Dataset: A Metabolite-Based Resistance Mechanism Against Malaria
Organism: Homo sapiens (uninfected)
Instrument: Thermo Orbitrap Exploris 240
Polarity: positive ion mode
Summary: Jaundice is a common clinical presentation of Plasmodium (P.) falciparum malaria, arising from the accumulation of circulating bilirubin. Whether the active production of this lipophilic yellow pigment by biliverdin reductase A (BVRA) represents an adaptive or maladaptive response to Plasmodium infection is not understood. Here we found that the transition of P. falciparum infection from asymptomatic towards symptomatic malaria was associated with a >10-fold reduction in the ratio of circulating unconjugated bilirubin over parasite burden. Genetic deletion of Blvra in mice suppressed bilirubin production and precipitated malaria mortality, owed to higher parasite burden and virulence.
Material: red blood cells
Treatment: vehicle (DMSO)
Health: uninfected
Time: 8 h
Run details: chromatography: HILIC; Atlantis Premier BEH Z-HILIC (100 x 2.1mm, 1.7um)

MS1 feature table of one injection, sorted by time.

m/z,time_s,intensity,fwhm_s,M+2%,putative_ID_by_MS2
132.0732,539,6.8e5,10,-,
170.0324,541,3.8e6,14,8,
154.0584,541,3.7e6,14,-,C4H9N3NaO2+
285.1277,541,2.8e6,11,-,
416.1970,541,2.2e6,10,-,
547.2662,541,7.3e5,8,-,
132.0765,542,9.0e7,6,-,
263.1458,542,9.5e6,10,1,C8H19N6O4+
90.0547,542,1.0e6,4,-,
133.0735,542,9.7e5,13,-,
74.0963,543,1.1e7,4,-,
114.0660,544,8.1e5,19,-,
132.0766,545,5.9e7,5,-,
74.0963,545,1.3e7,5,-,
74.0963,548,1.4e7,7,-,
126.0217,550,1.1e6,6,5,C2H7NO3S [M+H]+
74.0963,552,1.3e7,4,-,
111.0915,552,1.1e6,4,-,C6H11N2+
120.0653,553,1.1e6,10,-,C4H10NO3+
74.0963,556,1.3e7,6,-,
74.0963,559,1.4e7,5,-,
111.0915,560,1.3e6,14,-,C6H11N2+
74.0963,561,1.3e7,4,-,
74.0963,564,1.4e7,5,-,
74.0963,567,1.5e7,8,-,
279.6858,570,2.8e6,17,-,
74.0963,571,1.4e7,6,-,
111.0915,571,1.2e6,12,-,C6H11N2+
74.0963,573,1.4e7,8,-,
277.0614,576,1.7e7,15,6,
261.0875,577,1.9e7,15,4,C8H18N2O4S [M+Na]+
737.2840,579,1.3e7,11,11,
499.1858,579,1.1e7,13,3,
737.7854,579,1.2e6,11,-,
515.1597,580,6.7e6,13,-,C16H36KN4O8S2+
517.1558,580,1.0e6,13,-,
745.2711,580,7.4e5,11,-,
864.3201,580,6.7e5,10,-,
753.2580,581,3.3e6,11,23,
239.1137,582,2.8e6,11,-,
530.1152,582,2.0e6,10,-,
771.2217,582,1.3e6,10,70,
240.1054,583,2.8e6,10,-,
853.3284,583,6.9e5,7,-,
239.1057,584,5.4e8,10,4,
477.2039,584,1.0e8,8,8,C16H37N4O8S2+
715.3021,584,1.5e7,8,11,
74.0963,584,5.8e6,8,-,
240.1025,584,2.7e6,9,-,
284.1634,585,7.1e6,15,5,
834.3511,585,8.6e5,5,-,
845.3420,585,7.1e5,8,-,
533.1234,585,2.5e6,13,-,
534.1207,585,2.0e6,12,-,
535.1182,585,1.2e6,12,-,
516.1634,585,1.1e6,13,-,
501.1815,585,8.9e5,14,-,
198.1232,585,7.5e5,3,-,
74.0963,586,1.0e7,5,-,
297.1586,586,1.5e6,16,-,
283.1430,587,6.0e6,16,4,
279.0593,587,8.3e5,8,-,
74.0963,589,1.4e7,5,-,
74.0963,594,1.5e7,4,-,
220.1053,595,4.2e6,9,-,
236.0792,595,4.0e6,9,7,
74.0963,596,1.4e7,10,-,
199.1267,596,1.7e6,13,-,
111.0915,596,1.2e6,6,-,C6H11N2+
198.1234,597,1.7e7,13,-,
130.0497,599,3.9e6,6,1,
234.1209,600,6.8e5,9,-,C10H17N3NaO2+
147.0762,601,2.4e7,7,1,Glutamine; C5H10N2O3 [M+H]+
212.1390,601,5.0e6,9,-,C10H18N3O2+
169.0581,601,1.7e6,7,-,
148.0795,601,1.4e6,7,-,
185.0320,601,1.2e6,7,8,
250.0949,602,1.2e6,9,7,C10H17KN3O2+
111.0915,605,1.2e6,7,-,C6H11N2+
111.0914,608,1.2e6,6,-,C6H11N2+
74.0963,609,1.4e7,11,-,
133.0605,609,7.8e5,4,-,
74.0963,611,1.4e7,5,-,
133.0605,614,3.2e6,6,1,
74.0963,615,1.4e7,6,-,
258.1097,615,6.8e6,7,1,C8H21NO6P+
236.0792,615,1.0e6,9,7,
220.1053,615,7.8e5,7,2,
280.0915,615,7.0e5,6,-,
296.0655,615,6.9e5,6,7,
106.0496,616,7.8e5,6,-,
111.0915,620,1.1e6,7,-,C6H11N2+
74.0963,623,1.4e7,9,-,
74.0963,628,1.4e7,6,-,
111.0915,629,1.1e6,7,-,C6H11N2+
74.0963,630,1.4e7,6,-,
74.0963,635,1.3e7,4,-,
74.0963,637,1.4e7,6,-,
74.0963,647,1.3e7,4,-,
111.0915,648,9.6e5,6,-,
